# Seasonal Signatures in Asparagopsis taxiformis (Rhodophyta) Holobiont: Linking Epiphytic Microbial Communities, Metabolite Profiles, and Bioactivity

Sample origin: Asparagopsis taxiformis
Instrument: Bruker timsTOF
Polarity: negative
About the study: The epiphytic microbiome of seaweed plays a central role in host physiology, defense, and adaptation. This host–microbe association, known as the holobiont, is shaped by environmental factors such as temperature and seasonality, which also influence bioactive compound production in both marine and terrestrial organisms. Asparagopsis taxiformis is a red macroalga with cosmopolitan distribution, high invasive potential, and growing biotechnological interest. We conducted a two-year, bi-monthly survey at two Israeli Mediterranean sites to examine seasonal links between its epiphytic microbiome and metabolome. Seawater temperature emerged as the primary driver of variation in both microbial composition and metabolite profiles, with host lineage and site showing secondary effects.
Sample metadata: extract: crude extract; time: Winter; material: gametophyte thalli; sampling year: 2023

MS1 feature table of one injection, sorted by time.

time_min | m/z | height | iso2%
6.53 | 527.2539 | 2.8e3 | -
6.53 | 244.9062 | 2.2e3 | -
6.53 | 188.9057 | 2.1e3 | -
6.53 | 241.2175 | 1.9e3 | -
6.55 | 416.8431 | 2.5e3 | -
6.56 | 236.1053 | 1.1e3 | -
6.58 | 271.2284 | 2.0e3 | -
6.60 | 465.0927 | 2.8e3 | -
6.60 | 467.0912 | 2.1e3 | -
6.60 | 299.2016 | 1.6e3 | -
6.65 | 421.1425 | 3.5e3 | -
6.65 | 513.0788 | 2.8e3 | -
6.65 | 273.2079 | 2.0e3 | -
6.65 | 312.1728 | 1.8e3 | -
6.65 | 429.1555 | 1.5e3 | -
6.65 | 270.9432 | 1.3e3 | -
6.67 | 367.2162 | 2.6e3 | -
6.67 | 483.2598 | 2.0e3 | -
6.67 | 238.7540 | 2.0e3 | -
6.69 | 627.4719 | 2.8e3 | -
6.69 | 631.4684 | 2.7e3 | -
6.69 | 240.7522 | 1.8e3 | -
6.71 | 519.1298 | 3.7e3 | -
6.73 | 144.9647 | 1.6e3 | -
6.74 | 204.9136 | 2.8e3 | -
6.76 | 506.8334 | 1.6e3 | -
6.76 | 416.8426 | 1.4e3 | -
6.78 | 295.2284 | 3.6e3 | -
6.78 | 350.8705 | 1.9e3 | -
6.78 | 328.8812 | 1.8e3 | -
6.80 | 601.2471 | 1.5e3 | -
6.82 | 315.1973 | 3.7e3 | -
6.85 | 471.1413 | 2.4e3 | -
6.87 | 276.1412 | 3.4e3 | -
6.87 | 449.1599 | 1.7e3 | -
6.89 | 603.2627 | 3.2e3 | -
6.92 | 313.1806 | 2.5e3 | -
6.92 | 309.2057 | 1.5e3 | -
6.99 | 283.1490 | 2.8e3 | -
7.01 | 705.2137 | 3.4e3 | -
7.01 | 659.2700 | 2.7e3 | -
7.04 | 601.0114 | 3.6e3 | -
7.04 | 297.2442 | 2.8e3 | -
7.11 | 445.1255 | 1.3e3 | -
7.15 | 511.2916 | 2.3e3 | -
7.17 | 631.2936 | 3.1e3 | -
7.17 | 487.2920 | 2.1e3 | -
7.17 | 697.2660 | 2.0e3 | -
7.19 | 321.2441 | 2.6e3 | -
7.19 | 509.2877 | 2.6e3 | -
7.19 | 310.8783 | 1.4e3 | -
7.22 | 421.2265 | 3.0e3 | -
7.23 | 328.8803 | 1.4e3 | -
7.23 | 350.8709 | 1.3e3 | -
7.25 | 440.8609 | 1.3e3 | -
7.27 | 353.2153 | 1.4e3 | -
7.29 | 653.3221 | 3.7e3 | -
7.31 | 411.2760 | 3.2e3 | -
7.31 | 182.8252 | 1.3e3 | -
7.32 | 500.2787 | 3.2e3 | -
7.34 | 319.2300 | 3.6e3 | -
7.34 | 397.2386 | 3.3e3 | -
7.40 | 626.3474 | 3.2e3 | -
7.40 | 604.3262 | 2.7e3 | -
7.43 | 537.3075 | 2.9e3 | -
7.43 | 323.2593 | 2.3e3 | -
7.45 | 653.3029 | 3.3e3 | -
7.45 | 597.3293 | 1.7e3 | -
7.45 | 331.2287 | 1.7e3 | -
7.47 | 595.0461 | 3.5e3 | -
7.50 | 313.2389 | 3.6e3 | -
7.52 | 489.3076 | 3.7e3 | -
7.52 | 549.3289 | 2.1e3 | -
7.52 | 705.3529 | 1.9e3 | -
7.55 | 144.9648 | 1.4e3 | -
7.57 | 718.3145 | 1.3e3 | -
7.61 | 604.3618 | 1.6e3 | -
7.63 | 487.3065 | 2.7e3 | -
7.63 | 419.1513 | 2.0e3 | -
7.65 | 417.2114 | 1.5e3 | -
7.67 | 321.2441 | 2.1e3 | -
7.67 | 367.1633 | 1.4e3 | -
7.70 | 463.3074 | 2.0e3 | -
7.70 | 903.4777 | 1.2e3 | -
7.72 | 554.3472 | 3.0e3 | -
7.76 | 753.3303 | 3.5e3 | -
7.76 | 563.0741 | 2.4e3 | -
7.76 | 269.2129 | 2.1e3 | -
7.76 | 368.3173 | 2.0e3 | -
7.78 | 580.3630 | 2.6e3 | -
7.79 | 299.2022 | 2.3e3 | -
7.81 | 565.0715 | 3.0e3 | -
7.81 | 567.0677 | 1.9e3 | -
7.83 | 263.1660 | 2.8e3 | -
7.83 | 324.1184 | 2.8e3 | -
7.83 | 325.1171 | 2.7e3 | -
7.88 | 394.3333 | 3.8e3 | -
7.88 | 439.3075 | 3.5e3 | -
7.88 | 694.9347 | 2.0e3 | -
7.88 | 692.9379 | 1.8e3 | -
7.93 | 327.2913 | 2.2e3 | -
7.97 | 172.8434 | 1.2e3 | -
8.00 | 459.3158 | 2.5e3 | -
8.05 | 383.1754 | 1.3e3 | -
8.07 | 367.1642 | 1.1e3 | -
8.09 | 425.1076 | 2.9e3 | -
8.13 | 250.1454 | 3.3e3 | -
8.13 | 403.2892 | 2.5e3 | -
8.13 | 443.1423 | 2.5e3 | -
8.13 | 419.1520 | 1.3e3 | -
8.15 | 449.2232 | 3.2e3 | -
8.15 | 265.2183 | 2.1e3 | -
8.17 | 577.3608 | 2.8e3 | -
8.17 | 903.5155 | 2.3e3 | -
8.20 | 601.0114 | 2.7e3 | -
8.20 | 285.2078 | 1.3e3 | -
8.22 | 165.0413 | 2.1e3 | -
8.26 | 188.9058 | 1.3e3 | -
8.28 | 583.5131 | 3.3e3 | -
8.28 | 903.4338 | 3.0e3 | -
8.28 | 293.2108 | 2.8e3 | -
8.28 | 117.9288 | 2.3e3 | -
8.28 | 327.2336 | 1.8e3 | -
8.30 | 331.2924 | 1.4e3 | -
8.30 | 221.1550 | 1.3e3 | -
8.36 | 485.0737 | 2.1e3 | -
8.38 | 144.9650 | 1.3e3 | -
8.42 | 475.3468 | 3.6e3 | -
8.46 | 487.1929 | 1.5e3 | -
8.48 | 872.4918 | 2.0e3 | -
8.52 | 272.2319 | 3.2e3 | -
8.52 | 466.3175 | 2.2e3 | -
8.52 | 469.2393 | 1.6e3 | -
8.55 | 297.2442 | 2.7e3 | -
8.57 | 343.2682 | 2.1e3 | -
8.57 | 489.2691 | 1.5e3 | -
8.59 | 429.2480 | 3.0e3 | -
8.59 | 686.4316 | 1.9e3 | -
8.59 | 134.9732 | 1.8e3 | -
8.61 | 172.9582 | 1.6e3 | -
8.68 | 700.4462 | 1.9e3 | -
8.68 | 872.4914 | 1.4e3 | -
8.73 | 477.3621 | 2.2e3 | -
8.75 | 781.4670 | 3.0e3 | -
8.75 | 853.4774 | 1.8e3 | -
8.75 | 365.2186 | 1.5e3 | -
8.75 | 236.1058 | 1.2e3 | -
8.77 | 576.4313 | 2.0e3 | -
8.82 | 759.4369 | 2.4e3 | -
8.82 | 859.4695 | 2.4e3 | -
8.84 | 467.2325 | 3.6e3 | -
8.84 | 341.2701 | 2.8e3 | -
8.86 | 414.3225 | 2.5e3 | -
8.86 | 368.3174 | 2.3e3 | -
8.86 | 154.9475 | 1.2e3 | -
8.91 | 239.0604 | 3.3e3 | -
8.91 | 172.8433 | 1.6e3 | -
8.94 | 468.2356 | 1.3e3 | -
8.99 | 313.1919 | 3.5e3 | -
8.99 | 373.2036 | 3.3e3 | -
8.99 | 382.3776 | 2.0e3 | -
8.99 | 487.1924 | 1.8e3 | -
9.03 | 221.0676 | 1.5e3 | -
9.05 | 447.2390 | 1.6e3 | -
9.08 | 813.5736 | 2.0e3 | -
9.08 | 355.0572 | 1.5e3 | -
9.08 | 419.1522 | 1.5e3 | -
9.11 | 588.4314 | 3.6e3 | -
9.11 | 144.9649 | 1.7e3 | -
9.11 | 489.1906 | 1.7e3 | -
9.11 | 154.9480 | 1.5e3 | -
9.14 | 837.4832 | 3.0e3 | -
9.14 | 188.9057 | 2.8e3 | -
9.14 | 367.1626 | 1.6e3 | -
9.17 | 331.0572 | 3.2e3 | -
9.20 | 869.5105 | 2.5e3 | -
9.20 | 282.2789 | 1.9e3 | -
9.23 | 783.4786 | 2.0e3 | -
9.29 | 488.2579 | 2.8e3 | -
9.32 | 572.4356 | 3.2e3 | -
9.32 | 612.2730 | 2.1e3 | -
9.32 | 448.2446 | 1.7e3 | -
9.35 | 517.2920 | 3.0e3 | -
9.35 | 701.5247 | 2.5e3 | -
9.35 | 405.0370 | 2.4e3 | -
9.35 | 456.2713 | 1.8e3 | -
9.38 | 977.6439 | 1.8e3 | -
9.38 | 345.0163 | 1.1e3 | -
9.42 | 332.2968 | 2.7e3 | -
9.42 | 680.3188 | 2.6e3 | -
9.45 | 391.0216 | 3.4e3 | -
9.45 | 556.3014 | 2.7e3 | -
9.45 | 305.0040 | 1.4e3 | -
9.48 | 676.2799 | 3.7e3 | -
9.48 | 599.5447 | 2.9e3 | -
9.48 | 455.2721 | 2.8e3 | -
9.48 | 704.4711 | 2.6e3 | -
9.48 | 600.4327 | 1.8e3 | -
9.48 | 536.2948 | 1.5e3 | -
9.48 | 679.2769 | 1.3e3 | -
9.48 | 678.2781 | 1.3e3 | -
9.51 | 1001.3724 | 2.9e3 | -
9.51 | 477.2798 | 1.4e3 | -
9.54 | 666.3032 | 1.9e3 | -
9.54 | 481.3032 | 1.3e3 | -
9.60 | 470.9693 | 3.2e3 | -
9.63 | 721.5019 | 2.0e3 | -
9.63 | 387.0977 | 1.6e3 | -
9.66 | 717.4719 | 2.9e3 | -
9.72 | 625.5596 | 2.3e3 | -
9.76 | 652.2870 | 2.0e3 | -
9.76 | 435.2974 | 1.3e3 | -
9.79 | 328.2863 | 3.5e3 | -
9.79 | 734.3110 | 1.7e3 | -
9.82 | 787.5598 | 1.2e3 | -
9.85 | 118.9185 | 2.5e3 | -
9.88 | 626.4817 | 3.5e3 | -
9.88 | 589.4514 | 3.2e3 | -
9.88 | 473.2832 | 2.6e3 | -
9.93 | 668.4935 | 3.0e3 | -
9.93 | 136.8919 | 1.8e3 | -
9.93 | 816.5484 | 1.6e3 | -
9.93 | 383.1756 | 1.3e3 | -
9.93 | 297.2444 | 1.2e3 | -
9.98 | 715.5008 | 1.2e3 | -
10.00 | 693.4726 | 2.7e3 | -
10.03 | 488.2577 | 3.7e3 | -
10.03 | 612.2728 | 3.1e3 | -
10.03 | 383.3532 | 1.9e3 | -
10.06 | 589.4519 | 3.4e3 | -
10.09 | 383.3173 | 2.8e3 | -
10.09 | 555.2679 | 2.5e3 | -
10.09 | 405.0369 | 1.9e3 | -
10.13 | 332.2969 | 3.8e3 | -
10.13 | 391.0217 | 3.2e3 | -
10.13 | 603.4670 | 2.9e3 | -
10.16 | 653.5118 | 3.6e3 | -
10.16 | 496.2832 | 1.9e3 | -
10.16 | 702.3063 | 1.6e3 | -
10.19 | 767.5320 | 3.8e3 | -
10.19 | 679.2762 | 2.3e3 | -
10.19 | 517.2877 | 1.4e3 | -
10.19 | 556.3052 | 1.4e3 | -
10.22 | 476.2767 | 1.8e3 | -
10.22 | 678.2790 | 1.8e3 | -
10.22 | 677.2808 | 1.4e3 | -
10.25 | 626.2721 | 3.3e3 | -
10.25 | 452.2949 | 3.2e3 | -
10.25 | 406.2891 | 1.9e3 | -
10.28 | 696.5243 | 2.7e3 | -
10.28 | 126.9218 | 1.4e3 | -
10.30 | 722.5051 | 1.7e3 | -
10.30 | 683.3381 | 1.3e3 | -
10.30 | 171.1030 | 1.0e3 | -
10.34 | 779.4503 | 2.1e3 | -
10.34 | 631.4630 | 1.6e3 | -
10.34 | 777.5298 | 1.4e3 | -
10.36 | 365.2655 | 3.5e3 | -
10.36 | 734.3102 | 2.8e3 | -
10.36 | 802.5773 | 1.7e3 | -
10.36 | 837.5740 | 1.3e3 | -
10.45 | 625.5059 | 3.1e3 | -
10.45 | 221.1551 | 1.5e3 | -
10.49 | 367.2626 | 1.2e3 | -
10.52 | 739.4669 | 2.9e3 | -
10.52 | 759.5200 | 1.4e3 | -
10.52 | 237.0989 | 1.3e3 | -
10.52 | 420.1538 | 1.3e3 | -
10.55 | 682.5257 | 3.5e3 | -
10.55 | 819.3127 | 1.7e3 | -
10.55 | 294.1801 | 1.5e3 | -
10.55 | 607.4585 | 1.5e3 | -
10.58 | 636.5218 | 3.1e3 | -
10.58 | 696.5406 | 2.6e3 | -
10.58 | 626.5084 | 1.4e3 | -
10.61 | 809.4453 | 1.9e3 | -
10.64 | 815.5453 | 3.8e3 | 45
10.64 | 791.5328 | 3.7e3 | -
10.64 | 851.5524 | 3.6e3 | -
10.64 | 614.3591 | 3.2e3 | -
10.64 | 763.5147 | 1.8e3 | -
10.67 | 365.2856 | 3.4e3 | -
10.67 | 611.4899 | 2.3e3 | -
10.67 | 781.4679 | 2.2e3 | -
10.67 | 799.4154 | 1.9e3 | -
10.67 | 582.3593 | 1.9e3 | -
10.70 | 555.3108 | 3.5e3 | -
10.70 | 485.2721 | 3.0e3 | -
10.70 | 598.3713 | 2.9e3 | -
10.70 | 501.4170 | 2.9e3 | -
10.70 | 797.5550 | 2.6e3 | -
10.70 | 367.1627 | 2.4e3 | -
10.70 | 383.1752 | 2.4e3 | -
10.70 | 601.3553 | 2.1e3 | -
10.70 | 717.5752 | 1.9e3 | -
10.70 | 425.1859 | 1.7e3 | -
10.70 | 654.5400 | 1.5e3 | -
10.70 | 477.3881 | 1.5e3 | -
10.70 | 659.3821 | 1.4e3 | -
10.74 | 525.3113 | 3.7e3 | -
10.74 | 708.2511 | 3.4e3 | -
10.74 | 718.6041 | 3.2e3 | -
10.74 | 585.3609 | 3.1e3 | -
10.74 | 253.0934 | 2.8e3 | -
10.74 | 553.3122 | 2.7e3 | -
10.74 | 121.0297 | 2.6e3 | -
10.74 | 590.4803 | 2.5e3 | -
10.74 | 705.4735 | 2.5e3 | -
10.74 | 779.5705 | 2.4e3 | -
10.74 | 517.2818 | 2.2e3 | -
10.74 | 550.3868 | 2.2e3 | -
10.74 | 320.9991 | 2.1e3 | -
10.74 | 174.0776 | 2.1e3 | -
10.74 | 789.5272 | 2.1e3 | -
10.74 | 743.5327 | 2.0e3 | -
10.74 | 718.9646 | 2.0e3 | -
10.74 | 705.5168 | 2.0e3 | -
10.74 | 718.9323 | 1.8e3 | -
10.74 | 718.8341 | 1.8e3 | -
10.74 | 738.2214 | 1.8e3 | -
10.74 | 719.1856 | 1.8e3 | -
10.74 | 719.7431 | 1.8e3 | -
10.74 | 704.8716 | 1.7e3 | -
10.74 | 705.0529 | 1.7e3 | -
10.74 | 511.2610 | 1.6e3 | -
10.74 | 837.5738 | 1.6e3 | -
10.74 | 236.1058 | 1.6e3 | -
10.74 | 719.8481 | 1.6e3 | -
10.74 | 753.5496 | 1.6e3 | -
10.74 | 846.6396 | 1.6e3 | -
10.74 | 343.2679 | 1.5e3 | -
10.74 | 487.2696 | 1.5e3 | -
10.74 | 618.2837 | 1.4e3 | -
10.74 | 705.7110 | 1.4e3 | -
10.74 | 719.9514 | 1.4e3 | -
10.74 | 867.5476 | 1.4e3 | -
10.74 | 680.4795 | 1.3e3 | -
10.77 | 801.5726 | 3.6e3 | -
10.77 | 657.3355 | 3.3e3 | -
10.77 | 680.6205 | 3.1e3 | -
10.77 | 479.3057 | 2.9e3 | -
10.77 | 731.4391 | 2.8e3 | -
10.77 | 611.3845 | 2.5e3 | -
10.77 | 765.5563 | 2.4e3 | -
10.77 | 615.3631 | 2.1e3 | -
10.77 | 740.2198 | 2.0e3 | -
10.77 | 719.2208 | 2.0e3 | -
10.77 | 720.5547 | 1.9e3 | -
10.77 | 719.7146 | 1.8e3 | -
10.77 | 199.1707 | 1.8e3 | -
10.77 | 718.7306 | 1.8e3 | -
10.77 | 671.3506 | 1.7e3 | -
10.77 | 719.6736 | 1.7e3 | -
10.77 | 718.9981 | 1.7e3 | -
10.77 | 705.0817 | 1.6e3 | -
10.77 | 719.9162 | 1.6e3 | -
10.77 | 839.5435 | 1.6e3 | -
10.77 | 704.9024 | 1.6e3 | -
10.77 | 669.6052 | 1.6e3 | -
10.77 | 705.0038 | 1.4e3 | -
10.80 | 515.2821 | 3.8e3 | -
10.80 | 221.0675 | 3.7e3 | -
10.80 | 755.5284 | 3.2e3 | 65
10.80 | 639.5221 | 3.1e3 | -
10.80 | 653.5371 | 2.9e3 | -
10.80 | 737.4703 | 2.8e3 | -
10.80 | 633.2876 | 2.7e3 | -
10.80 | 631.2901 | 2.4e3 | -
10.80 | 481.3030 | 2.0e3 | -
10.80 | 722.3012 | 2.0e3 | -
10.80 | 773.6339 | 1.8e3 | -
10.80 | 170.8453 | 1.8e3 | -
10.80 | 599.3704 | 1.8e3 | -
10.80 | 629.4918 | 1.6e3 | -
10.80 | 259.1919 | 1.5e3 | -
10.80 | 502.4198 | 1.4e3 | -
10.83 | 299.0452 | 3.1e3 | -
10.83 | 815.5878 | 2.7e3 | -
10.83 | 421.1494 | 2.2e3 | -
10.83 | 345.2843 | 2.2e3 | -
10.83 | 760.6208 | 2.1e3 | -
10.83 | 455.2717 | 2.0e3 | -
10.83 | 196.8431 | 1.7e3 | -
10.83 | 591.4307 | 1.6e3 | -
10.83 | 103.0039 | 1.4e3 | -
10.83 | 740.6413 | 1.3e3 | -
10.86 | 691.2882 | 2.1e3 | -
10.86 | 527.4483 | 1.4e3 | -
10.86 | 282.2524 | 1.3e3 | -
10.89 | 467.2330 | 3.3e3 | -
10.89 | 804.5017 | 3.2e3 | -
10.89 | 738.4729 | 2.0e3 | -
10.89 | 340.3229 | 1.5e3 | -
10.89 | 605.4469 | 1.5e3 | -
10.92 | 357.3200 | 3.6e3 | -
10.92 | 864.5223 | 2.8e3 | -
10.92 | 683.4230 | 1.5e3 | -
10.92 | 727.6289 | 1.4e3 | -
10.95 | 771.5066 | 3.7e3 | -
10.95 | 717.6075 | 3.2e3 | -
